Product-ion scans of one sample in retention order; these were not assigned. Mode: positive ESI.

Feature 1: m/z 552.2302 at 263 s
529.2131   100, 413.2343   43, 511.1998   34
431.2507   25, 530.2192   22, 395.2273   20
493.1942   19, 531.2056   9, 494.1982   9
415.2433   9

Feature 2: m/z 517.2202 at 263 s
142.9384   100, 517.2133   37, 160.9547   11
221.1476   10, 177.1138   9, 437.2733   9
263.0399   8, 80.0546   7, 249.1204   7
229.2086   7

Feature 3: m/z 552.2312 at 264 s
529.2158   100, 511.2026   29, 530.2147   28
413.2371   25, 395.2247   20, 431.2445   13
493.1923   11, 414.2363   9, 531.2115   9
89.0584   8

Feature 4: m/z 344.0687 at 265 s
138.9945   100, 140.9914   21, 344.0675   11
160.0760   8, 139.9978   7

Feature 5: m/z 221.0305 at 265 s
138.9938   100, 140.9925   38, 216.0376   15
129.0123   10, 140.0104   8, 168.9842   8
219.0296   8, 177.0166   7, 218.0406   6
216.9595   5

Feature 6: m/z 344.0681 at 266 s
138.9944   100, 140.9913   22, 344.0680   12
139.9985   7, 160.0749   7

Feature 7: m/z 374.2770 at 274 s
355.2632   100, 356.2665   27, 374.2763   9
239.1789   8, 245.1539   8, 213.1633   5
337.2519   5, 199.1487   5, 159.1171   5
254.2031   5

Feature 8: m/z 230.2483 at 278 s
230.2505   100, 189.0014   9, 184.1178   9
93.0661   8, 186.0153   7, 189.0556   6
85.1030   6, 154.0175   6, 201.1163   6
176.0298   5

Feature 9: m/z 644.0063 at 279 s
644.0132   100, 579.2618   17, 641.3713   16
583.2982   13, 547.3400   12, 641.3337   12
124.0497   12, 334.8319   11, 523.0853   11
628.4626   11

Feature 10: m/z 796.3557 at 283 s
796.3577   100, 671.2705   66, 502.1952   59
180.1018   54, 503.1966   33, 628.2960   27
672.2811   27, 627.2765   23, 441.1765   20
459.2150   17

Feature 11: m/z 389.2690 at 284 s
389.2657   100, 280.1336   15, 311.8633   13
261.1494   12, 292.9602   12, 277.1851   11
353.2478   11, 358.1749   11, 303.1736   11
242.9343   10

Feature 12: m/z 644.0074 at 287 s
644.0082   100, 569.1610   12, 315.9748   11
564.2536   10, 514.0101   10, 622.0233   10
175.1482   9, 177.1077   9, 576.0948   9
491.4861   9

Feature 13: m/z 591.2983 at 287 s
343.1651   100, 589.3003   23, 344.1674   18
464.2184   12, 466.2328   9, 180.0995   8
348.2086   7, 303.1673   6, 465.2113   6
136.0761   5

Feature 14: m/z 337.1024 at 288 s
337.1017   100, 289.1389   9, 261.0453   7
294.1050   7, 335.2158   7, 275.1169   6
303.9956   6, 138.0879   6, 273.9787   5
324.1400   5

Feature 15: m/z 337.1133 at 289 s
239.9958   100, 256.9500   92, 105.0517   87
335.0996   84, 221.0168   82, 170.9403   76
223.0831   76, 229.1221   74, 163.1096   68
263.1204   68

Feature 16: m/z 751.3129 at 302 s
437.1943   100, 438.1995   25, 437.1445   21
203.0279   16, 169.1038   14, 273.9609   13
538.8648   12, 392.0020   11, 129.0572   10
464.8388   10

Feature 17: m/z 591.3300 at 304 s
343.1642   100, 466.2301   18, 344.1768   17
464.2185   16, 589.3004   13, 465.2281   10
346.1929   10, 299.1331   9, 333.1768   9
348.2041   8

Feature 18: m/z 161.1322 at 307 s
161.1323   100, 119.0864   13, 84.9608   11
105.0221   10, 133.0805   10, 101.0045   9
115.0874   9, 119.0190   9, 134.9749   9
115.9745   8

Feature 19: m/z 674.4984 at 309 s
388.8598   100, 233.1554   90, 294.0121   90
239.2381   83, 131.0754   81, 149.0842   76
364.1720   73, 508.9009   71, 651.5402   71
373.2250   68

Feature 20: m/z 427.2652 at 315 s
285.2423   100, 286.2480   41, 254.2484   23
408.2573   23, 425.1546   12, 227.9164   12
365.2048   11, 324.3058   11, 382.1586   11
275.2013   10

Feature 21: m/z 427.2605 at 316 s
285.2431   100, 286.2438   22, 255.1295   11
408.2566   10, 427.2634   10, 228.0491   7
109.1040   7, 135.1081   7, 299.1366   7
255.2524   6

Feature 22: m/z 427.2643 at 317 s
285.2427   100, 286.2408   40, 408.2467   34
254.2482   29, 365.2092   21, 162.0118   11
155.0091   11, 341.1773   11, 364.1400   10
379.0785   10

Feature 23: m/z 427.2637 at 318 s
285.2424   100, 286.2457   26, 408.2479   17
254.2535   7, 287.2505   5, 427.2621   5
285.1891   5, 161.1318   5, 229.2151   4
195.0955   4

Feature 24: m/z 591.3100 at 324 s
343.1656   100, 344.1681   15, 589.3035   11
164.0739   7, 269.1272   6, 464.2088   5
468.2444   4, 517.7854   4, 347.2137   4
420.6627   4

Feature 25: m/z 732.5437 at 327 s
495.0739   100, 496.3661   89, 711.4368   84
502.3431   78, 630.3005   76, 117.0891   73
500.7294   73, 689.1422   73, 718.5711   73
220.0028   71

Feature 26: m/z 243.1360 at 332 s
243.1348   100, 231.0031   7, 125.0150   7
192.1116   6, 167.1375   6, 171.1198   6
163.0002   5, 216.0255   5, 104.0583   5
97.1051   5

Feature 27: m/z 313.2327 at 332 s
313.2349   100, 149.0601   38, 190.9660   11
211.1074   10, 265.1256   9, 285.1059   9
279.2327   9, 289.9077   9, 203.9916   8
214.9005   8

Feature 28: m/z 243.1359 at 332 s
243.1358   100, 111.0772   9, 162.0021   8
197.0075   8, 220.0245   7, 148.0746   6
227.1300   6, 218.9949   5, 105.0362   5
186.9209   5

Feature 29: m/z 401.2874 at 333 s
401.2910   100, 399.3013   15, 135.1033   11
335.9854   10, 292.0247   9, 317.1545   8
361.6950   8, 121.0999   8, 199.0842   8
107.0887   8

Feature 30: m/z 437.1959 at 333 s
299.2596   100, 422.2660   16, 268.2624   14
243.2275   11, 437.1902   10, 379.2227   7
297.2405   7, 109.1010   6, 300.2657   5
111.1042   4

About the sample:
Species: Homo sapiens
Mass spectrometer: impact
Study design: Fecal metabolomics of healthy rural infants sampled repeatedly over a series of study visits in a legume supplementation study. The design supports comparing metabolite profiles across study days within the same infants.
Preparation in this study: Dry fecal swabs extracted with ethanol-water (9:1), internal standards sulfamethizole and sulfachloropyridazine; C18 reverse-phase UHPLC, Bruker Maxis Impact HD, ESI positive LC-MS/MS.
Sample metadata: clinical group: healthy; time: day 6; method: C18 reverse phase, ESI positive, Maxis Impact HD; material: feces; extract: ethanol-water (9:1)
Dataset: Malawi Legume Study
Accession: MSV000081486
